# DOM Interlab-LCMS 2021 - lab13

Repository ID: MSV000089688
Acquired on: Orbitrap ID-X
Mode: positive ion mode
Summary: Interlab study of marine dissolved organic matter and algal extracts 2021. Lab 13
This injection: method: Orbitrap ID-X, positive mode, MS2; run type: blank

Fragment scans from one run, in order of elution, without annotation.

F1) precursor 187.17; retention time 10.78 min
187.31/53.03 175.28/3.68 173.54/7.89 146.20/7.83 146.13/3.30 142.12/5.08 130.77/3.22 124.39/3.30 123.09/3.54 120.09/13.83 119.09/9.12 114.36/2.98 97.52/3.06 91.32/3.17 88.11/100.00 83.47/2.86 83.17/28.76 80.13/3.16 73.78/3.00 59.72/3.16 55.11/2.86 55.11/15.31

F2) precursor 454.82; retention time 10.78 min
437.78/6.04 413.68/7.93 350.58/5.33 292.36/5.30 240.39/6.18 239.39/100.00 228.42/20.31 177.29/5.18 175.32/5.97 173.54/36.45 133.22/27.08 123.69/4.43 111.30/4.40 107.70/4.76 102.96/4.79 89.15/35.67 75.82/4.54 74.82/5.01 71.35/5.08

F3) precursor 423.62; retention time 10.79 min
423.65/4.94 423.62/100.00 335.70/3.52 327.40/4.58 263.48/3.33 190.58/3.46 185.26/3.96 173.88/3.11 173.55/8.93 173.54/17.49 167.24/3.66 92.32/3.07 88.33/4.04

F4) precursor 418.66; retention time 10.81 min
402.62/11.68 401.61/68.36 329.49/13.75 327.37/4.90 225.72/5.15 201.31/100.00 183.28/17.18 173.54/51.46 149.17/22.79 147.21/17.80 144.25/5.25 129.18/38.53 125.44/4.85 111.15/34.20 105.55/5.45 101.16/12.70 85.19/7.09 71.16/11.20

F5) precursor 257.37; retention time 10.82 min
257.37/100.00 251.56/5.95 239.34/43.95 238.73/5.54 215.28/25.07 215.23/6.26 211.32/24.05 193.29/6.14 187.26/7.38 173.54/21.15 172.56/6.52 155.93/5.99 125.25/5.31 108.17/5.96 104.01/5.87 97.04/4.88 96.43/5.47 91.14/6.01 88.51/5.71 84.37/5.63 56.51/5.56

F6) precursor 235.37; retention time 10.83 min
235.44/9.45 235.37/85.11 217.34/8.77 208.22/3.42 207.55/3.34 200.93/2.91 194.31/4.52 189.31/8.03 180.26/4.62 179.25/57.76 178.96/3.77 175.29/4.24 173.54/11.89 162.23/7.18 161.22/9.25 160.72/3.37 154.10/3.76 151.22/8.48 147.23/5.08 84.96/2.94 63.09/2.97 57.13/100.00

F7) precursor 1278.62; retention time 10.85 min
530.72/5.91 460.30/4.71 453.30/5.61 412.41/5.22 355.42/10.85 337.63/4.97 331.47/4.30 299.62/6.19 299.36/11.85 239.33/9.90 225.26/5.07 208.86/4.70 191.65/5.18 189.54/4.58 188.69/5.41 173.54/100.00 155.31/4.17 139.11/3.48 138.22/3.76 134.46/3.73 123.40/3.20 121.91/3.11

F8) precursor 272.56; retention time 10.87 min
272.56/100.00 254.54/7.18 254.50/4.06 232.31/9.32 231.48/8.44 198.11/3.85 195.27/4.55 173.55/6.63 173.54/16.15 164.98/4.53 132.03/4.16 116.91/4.08 110.93/3.89 99.55/4.13 71.14/4.44 69.32/4.04 68.30/4.00 62.12/9.47 58.12/4.58 57.61/4.52 57.13/9.77

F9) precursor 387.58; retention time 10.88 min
387.58/30.25 349.20/2.06 335.09/2.12 332.46/13.76 331.46/100.00 275.34/11.67 231.31/7.06 227.27/4.76 216.26/3.92 176.19/2.55 175.19/45.24 173.54/8.77 144.64/2.02 101.16/4.36 92.30/2.02 83.13/10.76 71.12/4.95

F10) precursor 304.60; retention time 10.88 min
304.60/100.00 213.45/1.27 212.45/25.15 91.14/38.96 58.12/13.13

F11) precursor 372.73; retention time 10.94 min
372.73/41.53 316.95/2.76 279.61/2.49 270.54/6.56 269.86/2.23 269.53/100.00 268.53/27.64 173.55/6.04 173.54/3.30 172.50/2.08 167.11/2.08 167.11/2.15 124.11/2.05 116.17/7.46 99.04/2.32 93.13/4.55 87.49/2.48 78.18/2.07 75.10/3.69 69.90/2.16 65.14/2.08 63.26/2.07

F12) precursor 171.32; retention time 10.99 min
171.32/100.00 153.44/2.66 150.54/2.70 140.96/2.49 136.72/2.67 130.29/11.51 130.22/9.79 94.72/2.72 89.16/56.93 88.45/2.78 83.17/20.92 75.35/2.89 72.12/88.53 70.13/9.14 57.13/4.97 55.11/19.87 52.81/2.77

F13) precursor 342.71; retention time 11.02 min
342.71/100.00 284.04/2.74 282.56/2.55 240.47/4.11 173.54/14.61 163.24/4.18 157.70/2.56 109.21/2.85 108.99/2.44 108.15/2.41 88.00/2.42 81.15/2.79 72.67/2.04 69.80/2.41 66.82/2.52 60.97/2.77

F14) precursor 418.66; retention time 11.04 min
401.61/65.53 329.49/13.38 298.45/7.37 225.44/5.88 202.83/6.52 202.32/6.13 201.31/100.00 183.28/18.79 173.55/28.05 173.54/12.24 149.17/28.17 147.21/20.01 129.18/33.33 128.72/6.95 111.15/33.15 101.16/12.51 85.19/10.39 71.16/11.79 69.10/5.48

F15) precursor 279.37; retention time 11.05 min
263.28/7.55 220.28/100.00 219.27/36.30 176.66/7.39 173.55/14.42 173.54/44.46 171.95/7.39 139.86/7.03 124.38/7.16 114.91/7.30 102.80/7.51 84.94/6.84 80.79/8.04 79.16/7.48 69.01/6.72 65.63/7.39 64.76/7.65

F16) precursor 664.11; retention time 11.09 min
664.11/30.49 609.00/16.81 607.99/42.46 600.54/4.79 552.88/19.12 551.87/44.17 496.76/27.78 495.76/100.00 440.64/13.26 439.64/44.31 423.85/5.36 383.52/12.84 317.15/5.81 281.58/4.90 281.30/4.99 217.76/5.00 173.54/31.13 162.22/5.29 147.32/5.16 145.50/5.07 81.24/4.85 80.48/5.07

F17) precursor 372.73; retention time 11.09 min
372.73/100.00 285.97/3.84 269.53/5.43 187.45/3.90 173.56/4.33 173.55/28.66 173.54/35.50 168.16/3.77 156.49/4.82 140.80/4.27 134.53/4.08 127.44/4.89 116.17/7.00 95.25/3.59 93.13/22.92 84.40/3.89 75.10/20.34 74.86/4.33

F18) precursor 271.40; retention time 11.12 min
271.40/100.00 256.36/4.24 253.37/40.06 243.38/2.84 230.48/8.70 229.31/10.01 225.35/27.95 210.31/3.43 207.32/2.52 201.33/3.07 201.29/7.17 197.33/4.67 182.29/2.00 173.55/2.58 173.54/1.87 58.12/1.62

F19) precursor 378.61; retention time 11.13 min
337.44/8.13 334.52/8.39 333.51/36.89 250.33/14.89 232.31/10.79 185.34/3.24 173.54/5.10 166.22/9.21 165.22/100.00 146.85/2.07 85.19/3.96

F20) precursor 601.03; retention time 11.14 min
601.02/4.44 584.99/3.83 583.98/3.82 577.54/2.99 407.80/2.75 291.92/3.02 269.58/2.82 237.46/2.66 225.68/2.82 218.32/2.50 217.36/4.12 210.75/3.18 177.29/2.98 173.54/23.36 155.79/2.63 133.22/10.01 117.21/3.53 102.16/4.76 101.16/100.00 89.15/9.65 86.32/2.45 80.10/2.91

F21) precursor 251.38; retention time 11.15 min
251.38/98.19 205.33/25.54 195.26/41.04 177.30/64.79 175.19/3.53 173.54/71.78 159.27/14.14 149.28/5.51 149.21/18.12 135.25/9.34 135.18/7.92 119.20/5.47 107.19/7.39 97.16/21.29 93.07/3.23 81.15/37.38 69.14/6.98 69.07/6.02 59.11/21.40 57.13/100.00

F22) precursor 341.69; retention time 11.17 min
341.69/48.90 341.60/12.60 310.12/5.54 301.37/11.91 297.59/7.57 296.59/100.00 243.75/6.71 207.10/5.17 201.80/5.13 194.16/5.28 173.55/9.44 173.54/21.02 149.24/24.21 147.82/5.32 146.22/5.22 134.32/5.49 131.00/5.29 121.18/10.10 115.50/6.27 100.26/5.63 95.98/6.67 80.82/5.46

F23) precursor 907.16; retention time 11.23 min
836.63/9.05 636.33/9.96 505.25/8.07 457.60/8.54 431.51/8.42 429.51/14.76 359.38/17.80 355.42/17.44 257.43/7.56 239.33/14.04 224.58/8.67 181.10/7.17 177.73/7.73 173.55/19.31 173.54/100.00 168.47/7.50 157.98/6.73 133.84/5.41 128.27/5.54 116.79/7.15 102.87/6.09 102.26/4.93

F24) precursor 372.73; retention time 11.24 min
372.73/100.00 282.49/3.23 190.56/3.04 173.55/9.72 173.54/44.90 167.75/3.56 161.28/3.36 149.40/3.41 145.63/3.33 119.87/2.94 116.17/21.00 93.13/12.60 79.32/3.23 75.10/8.03 69.79/3.19

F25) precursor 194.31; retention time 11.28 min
194.31/100.00 176.25/14.29 173.54/7.03 153.16/4.48 153.15/11.63 149.21/17.04 140.62/3.38 135.18/93.12 130.11/4.99 128.54/3.02 126.14/4.00 114.17/3.40 112.10/3.94 112.08/12.42 107.77/3.10 107.16/11.88 87.81/3.30 82.86/4.78 75.42/3.02 60.79/3.41 58.12/18.43 53.45/3.43

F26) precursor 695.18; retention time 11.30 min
665.12/35.40 665.06/6.31 664.11/56.05 609.00/13.29 607.99/39.06 552.88/14.22 551.88/43.07 498.59/5.78 496.76/25.22 495.76/63.13 477.15/6.21 439.64/15.42 339.79/6.38 310.02/5.75 251.47/6.33 240.75/6.35 173.54/100.00 170.93/5.81 134.70/5.55 130.91/5.38 120.03/6.30 101.27/5.57

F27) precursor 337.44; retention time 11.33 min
337.57/2.45 337.46/5.48 337.44/100.00 206.34/2.54 173.54/13.55 171.26/2.51 146.03/2.81 141.01/2.11 140.98/2.14 137.22/2.46 128.22/2.44 117.38/2.37 91.16/2.49 89.15/2.91 87.60/2.33 83.77/2.17 74.93/2.08 66.99/2.38 63.06/2.46 61.60/2.25

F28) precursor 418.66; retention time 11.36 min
402.62/13.40 401.61/61.13 329.49/18.33 311.46/5.93 278.28/5.57 232.97/6.32 201.31/100.00 193.56/6.46 183.28/16.09 179.68/6.33 173.54/47.09 163.87/5.79 149.17/17.64 147.21/30.71 146.73/6.00 129.18/42.60 113.91/5.75 111.15/32.20 101.16/17.46 85.19/10.66 78.08/5.44 71.16/12.21

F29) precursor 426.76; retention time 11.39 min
411.84/5.28 410.73/7.98 409.72/35.18 401.47/5.24 327.52/6.07 283.46/17.38 269.48/6.13 240.20/5.18 227.48/5.73 212.11/5.32 177.29/10.38 173.54/100.00 140.34/5.53 133.22/30.22 125.44/5.79 104.29/5.54 103.68/5.42 101.16/13.71 89.15/51.42 85.19/18.23 71.16/20.37 67.24/5.36

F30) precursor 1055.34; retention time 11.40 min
897.87/7.01 528.46/7.00 359.38/9.99 356.42/10.71 355.42/20.54 300.36/7.80 299.36/22.07 296.81/6.67 295.11/8.07 249.20/7.14 240.33/7.37 239.33/18.07 225.27/10.98 210.70/6.11 179.46/6.21 173.54/100.00 136.33/5.04 136.10/4.86 133.74/4.65 120.72/5.41 118.82/5.41 112.75/6.04

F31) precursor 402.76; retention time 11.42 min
402.76/42.75 284.55/17.47 283.54/100.00

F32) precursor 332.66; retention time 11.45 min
332.66/100.00 241.51/1.98 240.51/23.79 165.22/1.40 92.15/1.39 91.14/36.52

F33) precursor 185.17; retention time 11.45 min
182.20/6.72 182.16/5.19 179.86/4.70 178.39/5.50 173.55/14.39 173.54/100.00 144.12/25.02 141.14/30.47 140.13/31.05 121.08/10.31 118.10/26.68 117.09/16.99 106.35/5.00 97.95/5.44 88.51/4.62 66.27/6.27 65.81/5.02 61.99/7.54

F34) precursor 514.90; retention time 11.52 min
514.91/33.45 498.87/23.67 497.86/58.06 429.99/3.85 409.72/7.71 371.60/14.23 283.46/3.78 267.93/3.96 259.48/11.04 221.36/4.28 215.41/9.75 212.41/5.75 177.29/30.10 173.54/31.62 134.22/4.71 133.22/65.72 130.22/6.41 116.14/4.32 89.15/100.00 85.19/19.15 83.17/4.73 71.16/23.65

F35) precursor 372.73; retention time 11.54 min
372.73/100.00 331.22/3.42 284.55/12.98 283.54/70.21 271.20/3.67 229.29/3.26 193.39/3.96 173.54/19.79 170.84/3.84 136.18/3.11 134.78/3.71 120.20/6.91 116.17/8.87 113.84/3.29 105.92/3.78 95.76/3.09 93.13/23.95 76.92/3.16 75.10/16.19

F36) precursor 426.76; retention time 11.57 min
426.76/7.94 410.73/12.25 409.72/97.07 347.50/6.60 334.71/6.34 301.70/6.02 283.46/30.13 282.67/6.24 246.82/6.08 215.41/7.70 177.29/22.25 173.54/36.16 148.95/6.03 147.21/6.54 133.22/56.59 133.21/7.15 129.18/10.75 111.15/9.38 101.16/26.17 89.15/100.00 85.19/30.52 71.16/32.06

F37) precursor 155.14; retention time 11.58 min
155.31/100.00 155.14/14.38 132.10/7.10 117.39/5.12 115.64/4.84 114.20/18.02 114.13/6.52 114.08/4.89 114.08/22.68 112.76/5.79 83.17/8.84 80.94/5.85 73.15/66.31 73.01/9.21 66.42/4.82 60.42/4.28 56.72/4.72 55.11/13.42

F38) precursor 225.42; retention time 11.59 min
225.42/35.01 225.35/8.43 185.17/52.69 184.17/5.22 183.17/4.00 182.20/7.95 173.54/33.72 166.22/4.21 162.13/27.56 156.15/5.41 155.14/8.50 144.10/5.03 143.26/5.38 141.14/100.00 140.13/52.83 132.10/4.61 118.10/58.40 117.09/25.24 114.08/9.89 100.21/10.77 94.17/5.47 61.10/4.01

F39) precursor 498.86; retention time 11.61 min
482.82/4.81 481.82/10.07 392.35/4.56 283.46/26.68 270.69/3.92 258.07/3.52 208.87/3.75 200.37/12.07 199.37/100.00 173.55/24.43 173.54/7.46 165.07/3.27 159.75/3.39 133.22/16.66 130.36/3.29 105.15/3.40 100.30/4.69 90.24/3.41 89.15/23.75 77.76/3.63 70.82/3.37 70.12/3.41

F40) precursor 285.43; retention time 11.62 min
285.62/11.18 285.58/8.57 285.43/100.00 267.40/21.79 260.70/5.15 256.36/22.09 243.34/15.03 239.38/22.17 215.32/6.60 200.93/6.72 186.97/6.06 175.22/5.02 173.54/20.64 172.52/5.32 147.02/4.78 120.32/5.59 117.89/5.97 105.27/5.66 89.46/5.23 71.40/5.38 63.43/5.04 57.07/4.82

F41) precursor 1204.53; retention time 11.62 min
860.60/8.73 619.31/8.63 581.60/8.12 534.93/9.09 508.92/8.78 430.52/9.69 429.51/15.25 367.73/7.36 357.42/7.90 355.42/25.20 301.36/9.47 299.36/25.07 294.27/7.87 290.13/7.81 277.02/8.28 264.77/8.36 239.33/21.78 225.27/9.47 220.36/7.46 190.26/9.62 173.55/100.00 173.54/42.80

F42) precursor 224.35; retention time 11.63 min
224.35/50.49 201.17/11.27 183.17/79.25 179.17/11.24 178.13/4.27 173.55/4.76 165.22/16.98 160.13/33.11 156.13/8.25 155.14/98.88 142.10/30.86 139.13/4.83 132.10/33.52 121.18/14.11 114.08/100.00 93.16/29.44 91.14/4.46 79.13/8.35 73.01/11.98 60.14/4.34 58.12/6.16 57.00/7.04

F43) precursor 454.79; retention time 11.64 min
437.75/5.67 283.45/3.66 239.39/18.95 231.57/3.35 214.80/3.03 200.37/6.96 199.37/100.00 173.55/17.55 173.54/5.86 133.22/9.05 125.51/2.89 101.16/3.88 89.15/16.24 84.69/2.68 83.89/2.70 74.38/2.95 66.99/2.82 66.18/2.86

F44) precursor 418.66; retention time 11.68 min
402.62/11.46 401.61/68.07 395.13/5.88 329.48/19.91 317.23/5.55 255.41/6.89 202.32/11.91 201.31/100.00 183.28/24.22 173.55/20.90 149.17/27.03 147.21/20.57 129.18/49.41 111.15/40.67 101.16/22.34 85.19/11.15 83.25/6.04 76.45/6.78 73.89/5.00 71.16/14.75

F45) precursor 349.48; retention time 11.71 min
328.69/4.75 257.18/3.59 225.52/4.71 173.55/4.82 173.54/19.21 170.29/4.15 149.17/4.58 148.23/4.49 147.23/100.00 141.46/3.74 137.20/24.57 119.20/8.16 100.24/4.03 97.72/3.70 96.57/3.78 94.89/3.29 85.36/4.19 79.76/4.17 65.20/3.79 60.20/3.87

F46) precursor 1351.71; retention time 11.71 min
966.97/7.40 949.74/6.20 907.55/6.29 866.89/7.25 512.71/5.57 473.44/6.51 462.69/5.68 458.83/6.48 431.51/8.67 355.42/7.90 327.79/5.55 310.79/5.98 304.01/5.62 303.32/5.44 299.36/8.31 239.33/8.08 173.58/5.71 173.57/5.64 173.54/100.00 173.53/19.68 173.52/9.73 159.64/5.59

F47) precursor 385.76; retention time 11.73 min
385.76/21.30 385.67/4.61 325.65/18.76 324.65/100.00 173.54/4.97

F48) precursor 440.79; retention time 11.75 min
440.80/13.72 424.76/22.25 423.75/100.00 364.80/6.10 360.99/6.25 311.44/5.50 300.63/6.60 283.46/29.47 283.18/5.85 273.51/8.40 253.45/5.59 248.09/5.56 239.39/16.48 223.59/5.51 195.32/8.76 177.29/21.58 173.54/41.02 133.22/42.41 89.15/63.92 85.34/6.01 85.19/38.33 71.16/29.27

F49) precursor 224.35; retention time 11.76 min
224.35/45.04 201.17/13.29 184.17/3.13 183.17/83.15 179.17/11.94 178.13/3.35 165.22/15.50 160.13/35.84 156.15/4.26 156.13/5.75 155.14/100.00 142.10/33.35 139.13/5.19 132.11/33.06 121.18/10.47 114.08/99.71 93.16/30.91 91.14/4.76 79.13/7.04 73.01/10.50 58.12/7.00 57.00/8.81

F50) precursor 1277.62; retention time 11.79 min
883.09/8.06 547.59/8.56 467.95/9.21 429.51/18.87 359.38/19.42 356.42/10.38 355.42/26.20 299.36/24.27 267.56/6.92 246.77/7.48 239.33/35.84 225.27/18.31 220.76/7.34 216.71/7.13 205.73/7.35 203.39/7.75 203.26/7.82 201.89/6.96 197.11/6.92 173.55/47.56 173.54/100.00 167.22/11.53

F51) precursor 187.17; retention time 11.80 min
187.31/48.97 173.54/17.21 146.20/13.93 143.13/12.24 142.12/5.76 123.09/10.39 120.09/20.15 119.09/13.93 115.95/5.50 101.06/7.61 88.11/100.00 83.17/26.66 80.03/5.47 71.45/6.08 68.85/5.59 58.20/6.25 55.63/6.29 55.11/16.59

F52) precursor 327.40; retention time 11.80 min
327.71/61.23 327.57/8.74 327.48/4.25 327.40/100.00 287.19/11.19 264.15/6.80 251.30/9.95 233.27/21.35 228.32/5.51 226.63/3.61 217.86/3.79 173.54/7.85 167.23/3.60 153.22/18.33 152.21/12.66 139.32/3.78 116.48/3.88 112.82/3.93 99.08/5.59 95.14/4.49 80.82/3.79 80.32/3.72

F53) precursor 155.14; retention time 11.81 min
155.31/100.00 124.81/6.09 114.20/15.70 114.08/19.46 103.69/5.15 91.04/12.55 87.30/5.48 83.17/9.77 73.15/77.88 73.01/11.21 64.39/6.35 62.80/5.05 62.32/5.41 55.11/14.71 52.04/6.09

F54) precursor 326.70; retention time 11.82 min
326.70/100.00 323.96/1.57 321.04/1.64 292.13/1.53 285.19/2.29 262.15/4.98 251.30/3.31 247.02/1.58 244.13/2.68 234.48/1.53 234.13/2.96 233.27/5.54 228.32/1.62 218.19/1.69 186.41/5.64 179.70/1.84 176.28/3.75 173.54/4.50 153.22/5.73 142.32/1.61 95.75/1.53 59.11/3.42

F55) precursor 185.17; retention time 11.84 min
185.29/5.71 185.17/9.53 180.10/6.16 173.55/23.44 173.54/100.00 146.06/5.63 144.12/42.80 142.54/5.83 142.12/6.37 141.14/29.71 140.13/37.30 121.08/22.35 118.10/33.98 117.09/32.86 115.00/5.61 111.14/5.47 108.91/5.29 80.64/5.30 64.96/5.99 61.99/9.93

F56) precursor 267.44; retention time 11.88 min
253.34/2.43 226.44/2.44 226.42/15.64 221.49/2.51 203.53/2.69 199.97/2.55 178.93/2.07 173.55/4.97 173.54/27.98 159.40/2.20 155.20/8.87 140.15/6.73 117.11/2.54 99.08/100.00 94.47/2.05 89.15/3.65 82.09/2.50 63.33/2.40 57.13/2.72 56.79/2.80 56.19/2.13 55.36/2.38

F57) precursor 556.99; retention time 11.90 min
557.00/6.93 420.05/3.57 371.60/23.39 327.38/3.85 318.82/3.61 279.37/100.00 271.02/3.63 184.31/3.31 174.46/3.75 173.55/4.64 173.55/5.98 173.54/13.77 155.28/3.20 153.53/3.82 139.84/3.67 133.22/26.00 123.83/3.45 120.49/3.23 117.58/3.65 108.67/3.54 89.15/27.39 72.21/3.26

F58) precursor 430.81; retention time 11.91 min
430.82/52.64 312.61/17.76 311.60/100.00 173.54/3.81

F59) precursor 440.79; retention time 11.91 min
440.80/10.72 423.75/53.86 400.59/6.76 392.02/6.91 373.01/7.74 344.47/7.01 343.47/18.42 284.46/8.47 283.46/91.80 239.39/14.00 195.32/9.14 177.29/17.54 173.55/10.87 173.54/12.79 133.22/77.93 117.38/6.91 89.15/100.00 88.09/6.04 88.08/5.93 87.13/6.80 85.19/21.70 71.16/14.77

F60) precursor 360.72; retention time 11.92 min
360.72/80.86 360.70/6.70 335.41/5.20 320.37/15.09 319.37/100.00 268.57/16.25 267.57/4.97 264.41/4.58 228.73/4.20 220.57/5.56 173.54/16.35 163.24/5.02 141.42/4.50 129.15/8.92 105.00/4.88 91.14/26.93 87.29/4.70 82.62/4.53 77.23/4.31 75.66/4.82 69.57/4.29 64.66/4.40

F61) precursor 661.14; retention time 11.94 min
661.30/7.31 661.14/52.39 645.10/10.61 644.10/25.15 620.37/4.97 500.19/4.33 229.44/8.70 207.22/5.08 202.97/4.80 184.77/4.56 183.46/5.18 177.29/15.99 173.54/100.00 133.22/48.49 130.86/4.75 117.21/6.25 109.10/4.29 89.15/70.95 87.13/11.87 85.19/17.72

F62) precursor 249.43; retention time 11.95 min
249.43/100.00 212.99/5.42 193.31/70.31 173.54/15.25 158.25/5.43 157.59/5.07 132.90/6.22 110.32/4.52 102.13/5.67 92.76/5.09 85.75/5.30 81.15/6.46 69.69/4.96 69.31/5.15 57.13/22.09 56.30/5.01

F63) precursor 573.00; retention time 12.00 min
573.00/42.29 556.97/23.33 555.96/41.72 550.65/4.25 415.67/9.51 363.42/4.74 345.62/4.43 274.52/4.62 273.51/10.36 229.44/14.81 221.36/6.97 177.29/21.15 173.55/16.08 134.22/6.58 133.22/74.41 130.22/9.82 117.21/4.57 110.27/4.27 109.14/4.37 89.15/100.00 87.13/7.81 85.19/16.28
